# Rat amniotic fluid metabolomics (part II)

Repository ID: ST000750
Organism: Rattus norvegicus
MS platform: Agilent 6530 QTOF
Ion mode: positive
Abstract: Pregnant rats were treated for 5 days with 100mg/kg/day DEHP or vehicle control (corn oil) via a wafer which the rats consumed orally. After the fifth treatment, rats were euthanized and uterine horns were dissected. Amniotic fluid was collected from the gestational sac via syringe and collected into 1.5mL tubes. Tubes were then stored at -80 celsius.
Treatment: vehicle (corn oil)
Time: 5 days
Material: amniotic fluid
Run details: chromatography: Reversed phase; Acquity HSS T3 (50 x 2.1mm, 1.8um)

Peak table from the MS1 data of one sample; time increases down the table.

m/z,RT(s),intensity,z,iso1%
926.730,1688,2.9e3,-,-
168.017,1688,2.1e3,-,-
337.236,1688,1.8e3,-,-
144.065,1688,2.7e3,-,-
337.107,1688,1.7e3,-,-
645.545,1689,8.0e3,1,46
127.980,1689,6.3e3,-,-
178.949,1691,2.4e3,-,-
696.579,1691,2.5e3,-,-
928.745,1692,2.0e3,-,-
365.262,1692,1.7e3,-,-
448.356,1692,3.4e3,1,29
323.227,1692,2.4e3,-,-
142.031,1692,1.7e3,-,-
395.222,1692,1.7e3,-,-
178.951,1695,2.2e3,-,-
128.983,1696,2.6e3,-,-
255.944,1696,1.7e3,-,-
158.996,1696,3.2e3,-,-
305.018,1697,2.1e3,-,-
136.063,1698,1.7e3,-,-
925.725,1699,4.1e3,-,-
669.557,1699,2.1e3,-,-
205.988,1700,1.7e3,-,-
182.971,1700,3.7e3,-,-
171.100,1700,2.0e3,-,-
210.008,1701,1.7e3,-,-
170.993,1702,1.8e3,-,-
156.986,1702,4.3e3,-,-
143.029,1702,2.7e3,-,-
924.716,1702,1.7e3,-,-
448.859,1703,2.3e3,-,-
337.230,1703,1.8e3,-,-
146.958,1704,2.1e3,-,-
178.949,1705,2.3e3,-,-
214.984,1705,2.2e3,-,-
239.151,1705,1.8e3,-,-
882.751,1706,4.3e3,-,-
144.066,1706,2.7e3,-,-
182.972,1706,3.3e3,-,-
